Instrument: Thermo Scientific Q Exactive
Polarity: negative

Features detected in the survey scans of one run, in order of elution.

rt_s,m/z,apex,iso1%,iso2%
741,165.019,6.4e5,11,-
741,148.051,5.8e5,-,-
741,158.082,1.6e5,-,-
742,138.019,3.6e5,10,-
742,184.998,5.5e5,-,-
743,135.030,2.5e5,-,-
743,131.044,5.9e5,-,-
743,119.976,4.3e5,-,-
743,87.027,3.4e5,-,-
743,76.039,2.5e5,-,-
744,156.027,1.3e5,-,-
744,185.155,7.6e5,-,-
744,131.044,5.0e5,-,-
744,74.043,1.6e5,-,-
745,116.972,3.1e5,-,-
745,77.015,1.5e5,-,-
745,414.164,1.3e5,-,-
745,152.046,1.1e5,-,-
745,220.947,5.5e5,-,-
745,92.928,2.2e5,-,-
745,94.925,1.5e5,-,-
745,219.037,1.4e5,-,-
746,184.995,7.4e5,-,-
746,228.081,3.2e5,-,-
746,160.842,3.1e5,-,-
746,134.894,2.8e5,-,-
746,162.839,2.8e5,-,-
746,244.973,2.4e5,-,-
746,164.836,1.2e5,-,-
746,105.003,1.1e5,-,-
746,159.030,5.3e5,-,-
746,290.088,1.3e5,-,-
746,234.048,1.2e5,-,-
746,184.997,6.2e5,-,-
746,117.019,3.2e5,-,-
746,98.007,2.0e5,-,-
746,245.223,1.8e5,-,-
747,101.061,3.7e5,-,-
747,112.040,1.2e5,-,-
747,87.045,2.5e5,-,-
747,227.086,2.4e5,-,-
748,200.020,4.3e5,-,-
748,220.945,2.0e5,-,-
748,114.056,1.8e5,-,-
749,125.018,4.5e5,-,-
749,185.158,4.4e5,-,-
749,221.160,3.4e5,-,-
749,92.063,2.0e5,-,-
749,220.950,1.9e5,-,-
749,152.046,1.1e5,-,-
750,244.976,1.3e5,-,-
750,247.949,1.1e5,-,-
750,265.083,7.2e5,13,-
750,221.155,2.1e5,-,-
751,101.061,3.3e5,-,-
752,92.062,1.3e5,-,-
754,253.086,1.5e5,-,-
755,184.997,1.7e5,-,-
755,121.944,1.2e5,-,-
756,119.947,3.3e5,-,-
756,209.949,1.8e5,-,-
758,136.051,5.0e5,-,-
758,246.056,1.2e5,-,-
758,261.067,1.8e5,-,-
759,102.056,4.6e5,-,-
761,362.103,1.2e5,-,-
762,259.130,3.1e5,-,-
763,241.012,1.1e5,-,-
765,303.002,1.6e5,-,-
765,513.075,1.1e5,18,-
766,224.023,3.6e5,8,6
766,327.046,1.9e5,-,-
766,491.093,1.2e5,-,-
766,304.061,1.8e5,-,-
767,330.021,3.0e5,-,-
767,254.015,1.4e5,-,-
772,159.030,5.4e5,-,-
773,290.088,1.6e5,13,-
773,145.069,1.2e5,-,-
774,235.953,5.8e5,-,-
775,145.070,2.5e5,-,-
776,229.992,4.5e5,6,-
776,144.957,2.3e5,-,-
777,332.992,1.1e5,-,-
777,309.040,3.0e5,11,-
777,144.959,2.1e5,-,-
777,251.974,1.3e5,-,-
778,99.006,2.4e5,-,-
778,144.957,2.0e5,-,-
778,269.002,1.4e5,-,-
779,124.010,1.2e5,-,-
779,134.894,8.0e5,-,-
779,136.891,2.5e5,-,-
779,208.934,1.8e5,-,-
779,145.069,1.8e5,-,-
779,114.936,1.2e5,-,-
780,127.076,2.8e5,-,-
780,362.102,1.5e5,-,-
780,243.092,1.1e5,-,-
781,212.067,1.7e5,-,-
782,250.981,1.7e5,-,-
782,141.070,1.1e5,-,-
784,224.023,3.8e5,-,-
784,172.958,1.2e5,-,-
786,278.000,5.8e5,-,-
786,253.086,3.3e5,9,-
786,192.990,1.2e5,-,-
786,190.015,1.1e5,-,-
787,152.986,1.3e5,-,-
789,145.069,4.5e5,-,-
789,114.936,1.5e5,-,-
789,101.057,1.3e5,-,-
789,175.047,1.2e5,-,-
789,368.077,1.1e5,-,-
791,229.991,5.8e5,7,-
791,227.937,2.9e5,-,-
791,332.992,2.7e5,-,-
791,166.996,2.5e5,-,-
791,313.018,1.8e5,-,-
791,355.947,1.5e5,-,-
791,334.999,1.2e5,-,-
791,141.071,1.1e5,-,-
793,144.959,4.1e5,-,-
793,269.002,1.5e5,-,-
793,159.066,1.3e5,-,-
793,100.992,1.1e5,-,-
794,277.050,1.4e5,-,-
794,324.051,1.1e5,-,-
796,83.025,7.8e5,-,-
796,249.052,1.7e5,-,-
796,115.044,1.5e5,-,-
796,122.975,1.3e5,-,-
796,153.981,1.3e5,-,-
796,139.984,1.2e5,-,-
798,88.040,6.8e5,-,-
798,118.010,4.8e5,-,-
798,302.045,3.4e5,12,14
798,320.047,3.2e5,14,-
798,304.061,2.3e5,-,-
798,398.123,2.2e5,12,-
798,280.028,1.5e5,-,-
798,151.018,1.4e5,-,-
798,356.171,1.3e5,26,-
798,260.062,1.3e5,-,-
798,86.025,1.3e5,-,-
798,247.990,1.3e5,-,-
798,236.953,1.1e5,-,-
798,425.123,1.1e5,-,-
800,259.091,8.1e5,9,-
800,200.054,7.0e5,7,-
800,304.134,3.0e5,-,-
800,292.016,2.5e5,-,-
800,176.009,2.1e5,-,-
800,334.063,1.5e5,-,-
800,374.094,1.3e5,-,-
800,140.963,1.1e5,-,-
800,237.109,1.1e5,-,-
801,72.009,9.2e5,-,-
801,119.976,3.4e5,-,-
801,114.936,2.5e5,-,-
801,119.048,1.4e5,-,-
801,116.934,1.1e5,-,-
803,115.040,6.3e5,-,-
803,123.902,4.7e5,-,-
803,273.052,3.3e5,-,-
803,134.865,3.3e5,-,-
803,100.040,1.9e5,-,-
803,125.900,1.6e5,-,-
803,226.801,1.4e5,-,-
803,359.125,1.2e5,-,-
804,132.868,5.2e5,-,-
804,145.050,3.6e5,-,-
804,202.072,2.4e5,-,-
804,116.928,2.4e5,-,-
804,224.803,1.8e5,-,-
804,148.991,1.6e5,-,-
804,96.970,1.5e5,-,-
804,136.863,1.4e5,-,-
804,308.098,1.4e5,-,-
804,207.081,1.4e5,-,-
806,249.016,1.3e5,-,-
806,194.906,1.3e5,-,-
806,171.066,1.2e5,-,-
806,166.034,1.1e5,-,-
808,118.091,3.1e5,-,-
808,207.073,1.2e5,-,-
808,79.957,1.2e5,-,-
809,144.066,6.7e5,-,-
809,170.046,2.1e5,-,-
809,175.061,1.2e5,-,-
810,212.093,8.0e5,12,-
810,195.077,1.3e5,-,-
811,99.009,3.7e5,-,-
811,286.102,1.6e5,-,-
811,316.140,1.5e5,-,-
811,193.065,1.3e5,-,-
811,138.970,1.1e5,-,-
812,784.149,6.2e5,29,9
812,174.040,4.1e5,-,-
812,256.082,4.0e5,12,-
